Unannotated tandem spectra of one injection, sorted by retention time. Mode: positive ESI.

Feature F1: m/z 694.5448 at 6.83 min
S [over 30%]: [579.5312]
M [10 to 30%]: [445.3629]
W [up to 10%]: [407.2528]

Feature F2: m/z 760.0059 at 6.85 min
S [over 30%]: [184.0723]
M [10 to 30%]: [758.1452]
W [up to 10%]: [86.0972; 124.9992; 184.8497; 184.8640; 184.9595; 185.0658; 185.1659; 496.3360]

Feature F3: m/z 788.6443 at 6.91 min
S [over 30%]: [184.0730; 185.0759]
M [10 to 30%]: [186.0773]
W [up to 10%]: [124.9993; 786.0814]

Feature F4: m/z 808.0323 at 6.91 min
S [over 30%]: [184.0728; 787.6008; 788.6050]
M [10 to 30%]: [185.0758; 786.5957]
W [up to 10%]: [124.9995; 186.0774; 625.5097; 749.5048]

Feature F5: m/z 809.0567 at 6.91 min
S [over 30%]: [184.0724; 786.6022; 787.6015; 788.6002]
M [10 to 30%]: [625.5114; 749.5061]
W [up to 10%]: [124.9993; 185.0769; 603.5397; 626.5226; 750.5099; 789.6053; 790.6057; 807.0697]

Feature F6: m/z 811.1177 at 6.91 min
S [over 30%]: [184.0728]
M [10 to 30%]: [185.0749]
W [up to 10%]: [86.0976; 124.9997; 184.8502; 184.9602; 524.3691; 808.0016; 808.5805; 809.0018; 809.5992]

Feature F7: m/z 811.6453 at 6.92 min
S [over 30%]: [184.0726]
M [10 to 30%]: [185.0748; 809.0035]
W [up to 10%]: [86.0973; 124.9996; 184.8503; 184.8637; 184.9594; 524.3679; 525.3716]

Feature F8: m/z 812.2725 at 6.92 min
S [over 30%]: [184.0728]
M [10 to 30%]: [185.0756]
W [up to 10%]: [124.9995; 186.0771; 810.0032]

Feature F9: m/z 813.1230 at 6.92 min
S [over 30%]: [184.0731]
M [10 to 30%]: [185.0761; 186.0773]
W [up to 10%]: [124.9992; 811.6036]

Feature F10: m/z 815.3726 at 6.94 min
S [over 30%]: [184.0721; 185.0753; 186.0770]
M [10 to 30%]: [187.0792; 786.5993; 810.6024; 813.6077]
W [up to 10%]: [812.0020]

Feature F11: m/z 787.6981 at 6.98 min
S [over 30%]: [184.0732; 185.0753]
M [10 to 30%]: [785.0826]
W [up to 10%]: [86.0977; 125.0000; 184.8510; 184.8639; 184.9599; 186.0771; 524.3701; 525.3741; 604.5374]

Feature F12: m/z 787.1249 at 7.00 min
S [over 30%]: [184.0732]
M [10 to 30%]: [125.0002; 185.0751]
W [up to 10%]: [86.0977; 184.8506; 184.8643; 184.9602; 186.2395; 524.3699; 784.0815; 785.0833]

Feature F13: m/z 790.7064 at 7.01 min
S [over 30%]: [184.0729; 185.0761; 186.0774]
W [up to 10%]: [187.0807; 628.5874; 788.0818]

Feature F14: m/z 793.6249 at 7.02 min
S [over 30%]: [790.6107]
M [10 to 30%]: [184.0727; 652.5359]
W [up to 10%]: [185.0763; 186.0775; 760.5849; 789.6118]

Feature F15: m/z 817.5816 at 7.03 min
S [over 30%]: [652.5361; 790.6165; 793.5756]
M [10 to 30%]: [184.0728; 502.3276; 506.3589; 526.3320; 655.6082; 794.6087; 810.6008]
W [up to 10%]: [185.0753; 186.0779; 507.3615; 527.3296; 603.5231; 604.5332; 627.5356; 637.5971; 651.5342; 654.6019; 758.5362; 760.5795; 786.5734; 786.6085; 787.6023; 808.5732; 811.6050; 812.6230]

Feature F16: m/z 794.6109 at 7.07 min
S [over 30%]: [794.6014]
M [10 to 30%]: [184.0726; 653.5484; 786.5988]
W [up to 10%]: [367.3198; 792.0542]

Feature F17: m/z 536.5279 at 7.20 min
S [over 30%]: [265.2721; 536.5294]
M [10 to 30%]: [264.2681; 266.2750; 283.2810]
W [up to 10%]: [95.0843; 110.1119; 252.2708; 253.2708; 254.2797; 268.8538; 270.2766; 282.2764; 283.2993; 284.2836; 299.0621; 506.5162; 518.5198]

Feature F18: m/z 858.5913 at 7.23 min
S [over 30%]: [837.6175; 858.5976]
M [10 to 30%]: [184.0731; 675.5305; 799.5235]
W [up to 10%]: [185.0759; 653.5468; 800.6155; 855.8398]

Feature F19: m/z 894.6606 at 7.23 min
S [over 30%]: [836.6140; 858.5952]
M [10 to 30%]: [184.0727; 675.5299; 799.5244; 894.6668]
W [up to 10%]: [653.5478; 800.6148; 837.6229]

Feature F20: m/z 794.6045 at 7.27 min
S [over 30%]: [653.5488; 794.5980]
M [10 to 30%]: [184.0728]
W [up to 10%]: [785.6503]

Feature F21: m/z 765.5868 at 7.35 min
S [over 30%]: [184.0732; 762.5983]
M [10 to 30%]: [185.0760; 186.0774]
W [up to 10%]: [124.9996; 579.5349; 580.5373; 720.5557; 763.1580]

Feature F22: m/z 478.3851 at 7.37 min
S [over 30%]: [149.0231]
M [10 to 30%]: [167.0326; 391.2828]
W [up to 10%]: [88.1120; 191.0708; 279.1581; 478.3807]

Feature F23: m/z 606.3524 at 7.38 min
S [over 30%]: [223.0514; 272.2091; 279.1147; 280.1180; 335.1776; 336.1809]
M [10 to 30%]: [215.1429; 216.1456; 224.0547; 271.2057; 297.1250; 298.1281; 343.0863; 494.1920; 550.2563]
W [up to 10%]: [159.0801; 213.1636; 214.1667; 241.0617; 243.1739; 244.1773; 344.0896; 361.0953; 362.1000; 438.1285; 493.1902; 515.4097; 604.3792]

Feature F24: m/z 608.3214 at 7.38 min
S [over 30%]: [279.1141; 280.1178; 606.3182; 608.3227]
M [10 to 30%]: [223.0509; 224.0548; 272.2072; 336.1790]
W [up to 10%]: [147.1173; 159.0795; 215.1419; 216.1448; 225.0643; 241.0618; 271.2049; 281.1208; 297.1256; 298.1283; 335.1759; 337.1836; 338.1835; 343.0830; 344.0890; 361.0948; 362.0994; 438.1325; 494.1893; 550.2546]

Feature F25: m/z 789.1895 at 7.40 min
S [over 30%]: [184.0730]
M [10 to 30%]: [185.0756]
W [up to 10%]: [86.0975; 124.9997; 184.9605; 787.0898]

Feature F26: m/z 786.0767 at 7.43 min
S [over 30%]: [184.0732]
M [10 to 30%]: [772.6179]
W [up to 10%]: [185.0755; 784.0934]

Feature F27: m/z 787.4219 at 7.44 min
S [over 30%]: [184.0733]
M [10 to 30%]: [185.0759]
W [up to 10%]: [785.0789; 785.6517]

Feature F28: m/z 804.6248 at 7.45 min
S [over 30%]: [184.0730; 787.6022; 804.6174]
W [up to 10%]: [185.0763; 361.2742; 444.3224; 663.5690; 786.6044; 788.6190]

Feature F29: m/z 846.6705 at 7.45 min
S [over 30%]: [788.6147]
M [10 to 30%]: [184.0723; 804.6108; 846.6600]
W [up to 10%]: [787.6006]

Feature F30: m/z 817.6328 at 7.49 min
S [over 30%]: [814.6301; 817.6414]
M [10 to 30%]: [184.0729]
W [up to 10%]: [185.0756; 186.0773; 759.5737]

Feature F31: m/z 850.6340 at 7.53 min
S [over 30%]: [850.6321]
M [10 to 30%]: [184.0725; 826.6281]

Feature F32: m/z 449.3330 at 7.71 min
S [over 30%]: [429.3701]
M [10 to 30%]: [59.0618; 165.0920; 191.1064; 449.3391]
W [up to 10%]: [59.0692; 149.0964; 163.1121; 177.0864; 201.1308; 203.1203; 205.1236; 215.1476; 233.1969; 289.2144; 303.2318; 331.2721; 401.3326; 429.3091]

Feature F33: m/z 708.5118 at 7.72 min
S [over 30%]: [663.4548; 686.4404; 708.5133]
M [10 to 30%]: [495.2665; 551.3289; 601.5223; 607.3925; 685.4384]
W [up to 10%]: [205.1823; 315.2644; 337.2745; 337.3069; 339.2892; 389.3047; 439.2019; 567.5620; 619.5291; 636.5560; 651.5240; 651.5511; 661.3308; 667.2366; 669.5461; 686.3864; 686.5707]

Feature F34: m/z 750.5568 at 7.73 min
S [over 30%]: [721.5054; 748.6199; 750.5579]
M [10 to 30%]: [88.1125; 184.0731]
W [up to 10%]: [551.3359; 580.5345; 663.4482; 663.4772; 685.4304; 708.5083; 708.5278; 721.5792; 748.1521]

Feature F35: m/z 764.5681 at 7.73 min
S [over 30%]: [721.5076; 748.6221; 750.5543]
M [10 to 30%]: [184.0731; 750.6194]
W [up to 10%]: [102.1268; 185.0774; 186.0790; 551.3251; 579.5336; 580.5550; 663.4499; 708.4998]

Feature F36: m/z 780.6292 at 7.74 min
S [over 30%]: [389.3044; 392.2921; 639.5687; 764.5989]
M [10 to 30%]: [184.0731; 721.5000; 748.6171; 750.5576]
W [up to 10%]: [185.0750; 294.3178; 307.3000; 512.3136; 575.4930; 579.5346; 597.4873; 663.4534; 750.6319; 762.5746; 778.0846]

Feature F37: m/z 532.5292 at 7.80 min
S [over 30%]: [151.0955; 329.2134; 515.4144; 532.5281]
M [10 to 30%]: [143.0158; 515.3478]
W [up to 10%]: [55.0192; 89.0609; 115.0224; 133.0849; 151.1170; 161.0262; 277.2130; 333.2939; 347.2214; 515.3908; 515.4875]

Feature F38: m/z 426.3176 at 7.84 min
S [over 30%]: [149.0225]
M [10 to 30%]: [167.0329; 391.2807]
W [up to 10%]: [121.0267; 209.0793; 264.2641; 279.1588]

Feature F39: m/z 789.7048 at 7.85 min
S [over 30%]: [184.0729; 787.6660]
M [10 to 30%]: [185.0756]
W [up to 10%]: [186.0775]

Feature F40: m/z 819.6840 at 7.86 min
S [over 30%]: [809.6467]
M [10 to 30%]: [626.5831; 750.5748; 819.6873]
W [up to 10%]: [184.0728; 668.5981; 760.6169; 761.5887; 789.6666]

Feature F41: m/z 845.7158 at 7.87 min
S [over 30%]: [184.0728; 787.6668; 809.6528; 819.6714]
M [10 to 30%]: [787.6094; 845.7123]
W [up to 10%]: [612.6107; 636.6261; 750.5800; 760.6060; 760.6420; 761.5889; 786.5496; 819.5395; 820.1605]

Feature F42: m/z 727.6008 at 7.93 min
S [over 30%]: [339.2888; 686.5651]
M [10 to 30%]: [387.2912; 651.5302; 669.5413]
W [up to 10%]: [169.1000; 285.2514; 295.2433; 313.2536; 339.3210; 641.4988; 641.5417; 686.1969; 686.4457]

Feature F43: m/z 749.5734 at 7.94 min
S [over 30%]: [607.5645; 608.5666]
M [10 to 30%]: [184.0731]
W [up to 10%]: [669.5372; 686.5519]

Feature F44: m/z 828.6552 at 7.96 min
S [over 30%]: [264.2670; 604.5994; 766.6526; 784.5911; 828.6452]
M [10 to 30%]: [184.0723; 586.5902; 643.5921; 784.6571]
W [up to 10%]: [252.2683; 282.2779; 574.5905; 588.6039; 622.6105; 769.5059]

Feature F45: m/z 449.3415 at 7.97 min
S [over 30%]: [59.0627; 413.2669; 449.3383]
M [10 to 30%]: [149.0230; 383.3337; 436.3361]
W [up to 10%]: [167.0338; 279.1649; 391.2688; 391.2848; 436.3907]

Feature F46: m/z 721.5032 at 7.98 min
S [over 30%]: [721.5079]
M [10 to 30%]: [59.0626; 413.2637; 449.3345; 580.5347]
W [up to 10%]: [184.0665; 184.0715; 369.3513; 370.3556; 383.3351; 391.2750; 436.3458; 449.2773; 449.3020; 449.3676; 580.5698; 616.1669]

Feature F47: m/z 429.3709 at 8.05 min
S [over 30%]: [165.0902; 429.3770]
M [10 to 30%]: [331.2536; 339.2253; 373.3117; 383.3348]
W [up to 10%]: [57.0731; 149.0906; 163.1100; 175.1116; 291.2938; 399.2680; 401.3539; 411.3663]

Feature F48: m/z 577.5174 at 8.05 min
S [over 30%]: [429.3755; 577.5169]
M [10 to 30%]: [165.0899; 369.3522; 429.3628]
W [up to 10%]: [109.1018; 135.1215; 137.0929; 149.0929; 149.1311; 161.1326; 177.1326; 191.1055; 215.1610; 221.2391; 259.2413; 265.2660; 429.2296]

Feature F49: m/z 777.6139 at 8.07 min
S [over 30%]: [617.5832; 758.5682]
M [10 to 30%]: [184.0726; 777.6149]
W [up to 10%]: [602.5876]

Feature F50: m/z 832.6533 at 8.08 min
S [over 30%]: [824.6536]
M [10 to 30%]: [184.0727; 832.6570]
W [up to 10%]: [387.2893; 641.6010; 649.5153; 765.5948; 773.5082; 808.5831]

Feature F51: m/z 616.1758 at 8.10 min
S [over 30%]: [425.3606; 453.3914; 614.5301; 616.1742]
M [10 to 30%]: [327.2529; 355.2816; 579.5234; 602.5801; 614.4576]
W [up to 10%]: [155.1453; 246.1179; 264.2656; 314.2777; 328.2549; 339.2945; 340.2939; 341.2672; 356.2893; 427.3631; 439.3788; 454.3974; 455.3962; 557.1628; 602.6086; 614.1819; 614.4033; 614.4987]

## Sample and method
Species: Mus musculus
Study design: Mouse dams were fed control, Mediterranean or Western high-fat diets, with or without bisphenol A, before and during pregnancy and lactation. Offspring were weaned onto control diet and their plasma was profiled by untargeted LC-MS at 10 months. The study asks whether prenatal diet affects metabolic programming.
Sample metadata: material: plasma; time: 10 months; treatment: maternal Western diet plus BPA
Dataset: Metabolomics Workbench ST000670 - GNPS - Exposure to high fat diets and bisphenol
